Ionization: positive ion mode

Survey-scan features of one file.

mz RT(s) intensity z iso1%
132.098 122 6.3e2 - -
152.060 122 1.0e2 - -
133.110 122 1.0e2 1 17
346.120 126 1.2e2 - -
334.166 127 8.6e1 1 14
229.159 129 1.4e2 - -
261.151 131 1.3e2 - -
217.164 143 6.7e1 - -
247.133 148 1.2e2 - -
158.966 148 9.6e1 - -
219.974 150 7.1e1 - -
349.997 151 3.0e2 - -
121.088 153 1.9e2 - -
131.052 153 9.4e1 - -
137.064 155 8.0e1 - -
311.126 156 8.2e1 - -
384.121 158 1.5e2 - -
370.003 158 7.2e1 - -
281.153 160 1.3e2 - -
220.121 162 4.5e2 1 14
308.096 162 7.3e1 - -
219.138 164 1.8e2 - -
404.156 167 1.3e2 - -
203.146 171 1.1e2 - -
203.142 171 1.2e2 - -
233.153 171 9.2e1 - -
474.176 176 7.0e2 1 22
298.101 182 2.8e2 1 18
501.131 183 2.2e2 - -
231.175 185 8.1e1 - -
235.151 186 1.5e2 - -
229.157 186 7.6e1 - -
229.161 187 8.7e1 - -
448.196 189 7.7e2 - -
158.966 190 1.1e2 - -
205.099 192 5.0e2 - -
189.077 192 1.7e2 - -
307.172 194 1.5e2 1 19
561.247 196 3.1e2 1 28
359.233 198 1.1e2 - -
261.147 200 8.3e1 - -
231.174 201 2.3e2 - -
787.233 208 6.7e1 1 36
611.165 211 9.5e1 - -
347.136 213 1.3e2 - -
117.094 213 1.0e2 - -
127.079 213 7.4e1 - -
438.195 214 1.8e2 - -
279.145 214 1.0e2 - -
581.147 216 4.8e3 - -
582.158 216 1.9e3 1 26
1161.308 216 2.3e2 1 58
563.144 216 1.1e2 - -
613.143 216 1.1e2 - -
607.608 216 8.7e1 2 115
1215.220 216 6.8e1 - -
580.146 217 1.2e2 - -
579.140 217 8.0e1 - -
438.194 218 1.8e2 - -
177.059 219 1.4e2 - -
467.121 220 6.5e1 - -
401.165 222 1.3e2 - -
743.211 223 8.3e1 1 36
408.183 226 2.4e2 1 19
595.174 227 1.6e2 - -
265.160 227 9.4e1 - -
597.153 227 7.0e1 1 36
582.157 228 3.7e3 1 22
1161.304 228 4.2e2 1 59
1741.450 228 3.3e2 1 85
563.140 228 2.3e2 1 34
607.611 228 7.7e1 2 121
580.147 228 2.3e2 - -
613.147 228 1.8e2 - -
579.139 228 1.6e2 - -
1214.219 228 1.2e2 1 107
406.170 230 7.6e1 1 26
727.218 230 7.0e1 1 35
581.145 231 4.9e3 - -
408.184 231 2.2e2 - -
563.148 231 1.7e2 - -
634.069 232 7.1e1 - -
422.162 232 9.3e1 - -
1145.308 233 1.3e2 - -
565.153 234 4.0e3 1 41
547.150 234 1.4e2 - -
233.090 234 8.2e1 - -
612.169 235 2.8e3 1 23
449.110 235 2.4e2 - -
610.162 235 1.9e2 - -
1221.329 235 1.7e2 1 58
664.081 235 1.5e2 - -
450.120 235 7.4e1 - -
665.085 236 1.5e2 - -
643.156 236 1.2e2 - -
609.153 236 9.9e1 - -
1274.247 236 8.6e1 - -
515.146 236 1.3e2 - -
727.215 238 1.8e2 1 38
291.178 239 1.1e2 - -
